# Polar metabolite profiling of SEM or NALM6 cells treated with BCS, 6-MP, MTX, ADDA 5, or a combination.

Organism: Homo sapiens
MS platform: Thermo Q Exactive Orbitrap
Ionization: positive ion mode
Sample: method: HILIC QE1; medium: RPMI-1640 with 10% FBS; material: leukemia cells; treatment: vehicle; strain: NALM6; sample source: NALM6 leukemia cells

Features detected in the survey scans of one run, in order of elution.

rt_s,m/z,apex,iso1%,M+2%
526,306.083,8.7e4,-,-
526,150.026,7.7e4,-,-
527,124.124,2.0e5,-,-
527,115.050,1.9e5,-,-
527,159.076,1.5e5,-,-
527,488.066,1.2e5,-,-
529,518.256,4.8e5,-,-
529,435.219,3.4e5,-,-
529,505.037,2.5e5,-,-
529,194.117,1.5e5,-,-
530,139.055,6.4e5,-,-
530,116.034,5.7e5,-,-
530,560.078,4.7e5,-,-
530,499.062,4.6e5,-,-
530,530.054,4.4e5,-,-
530,475.094,4.2e5,-,-
530,691.138,4.2e5,-,-
530,433.091,4.1e5,22,-
530,397.069,3.7e5,-,-
530,454.119,3.3e5,-,-
530,74.024,2.9e5,-,-
530,491.090,2.8e5,-,-
530,376.026,2.8e5,-,-
530,981.140,2.5e5,-,-
530,386.162,2.2e5,-,-
530,309.079,2.1e5,-,-
530,311.094,2.1e5,-,-
530,370.168,2.0e5,-,-
530,328.109,1.9e5,-,-
530,336.140,1.8e5,-,-
530,722.509,1.7e5,-,-
530,304.102,1.6e5,-,-
530,223.092,1.6e5,-,-
530,463.119,1.6e5,-,-
530,187.001,1.5e5,-,-
530,199.144,1.5e5,-,-
530,251.185,1.4e5,-,-
530,167.154,1.4e5,-,-
530,436.108,1.3e5,-,-
530,124.039,1.3e5,-,-
530,272.999,1.3e5,-,-
530,239.139,1.2e5,-,-
530,138.091,1.2e5,-,-
530,154.061,1.2e5,-,-
530,503.230,1.2e5,-,-
530,239.148,1.1e5,-,-
530,126.266,1.1e5,-,-
530,194.084,1.0e5,-,-
530,186.095,1.0e5,-,-
530,219.097,9.8e4,-,-
530,430.037,9.5e4,-,-
530,377.119,9.3e4,-,-
532,180.065,6.7e5,-,-
532,415.080,6.0e5,25,-
532,261.071,5.5e5,-,-
532,173.021,4.6e5,-,-
532,198.076,4.5e5,-,-
532,315.079,4.3e5,-,-
532,437.092,3.7e5,-,-
532,292.113,3.5e5,-,-
532,126.055,3.4e5,-,-
532,234.097,3.3e5,-,-
532,279.082,2.8e5,-,-
532,340.080,2.7e5,-,-
532,244.190,2.7e5,-,-
532,431.075,2.5e5,-,-
532,356.075,2.4e5,-,-
532,413.064,2.4e5,-,-
532,228.027,2.2e5,-,-
532,237.108,2.1e5,-,-
532,308.108,2.1e5,-,-
532,543.025,2.0e5,-,-
532,120.044,2.0e5,-,-
532,274.103,1.6e5,-,-
532,357.008,1.4e5,-,-
532,663.452,1.4e5,-,-
532,553.999,1.4e5,-,-
532,137.082,1.4e5,-,-
532,128.070,1.3e5,-,-
532,179.081,1.2e5,-,-
532,203.102,1.1e5,-,-
532,616.170,1.1e5,-,-
532,100.039,1.0e5,-,-
532,139.086,9.3e4,-,-
532,442.037,9.1e4,-,-
534,162.055,8.1e5,-,-
534,398.082,3.5e5,-,-
534,355.011,3.2e5,-,-
534,381.991,1.7e5,-,-
534,187.023,1.6e5,-,-
534,448.048,1.6e5,-,-
534,227.066,1.4e5,-,-
534,379.059,1.4e5,-,-
534,323.097,8.5e4,-,-
534,209.055,7.8e4,-,-
534,214.180,7.6e4,-,-
538,85.076,1.9e5,-,-
540,87.055,9.2e4,-,-
543,397.165,1.2e5,-,-
543,489.115,1.2e5,-,-
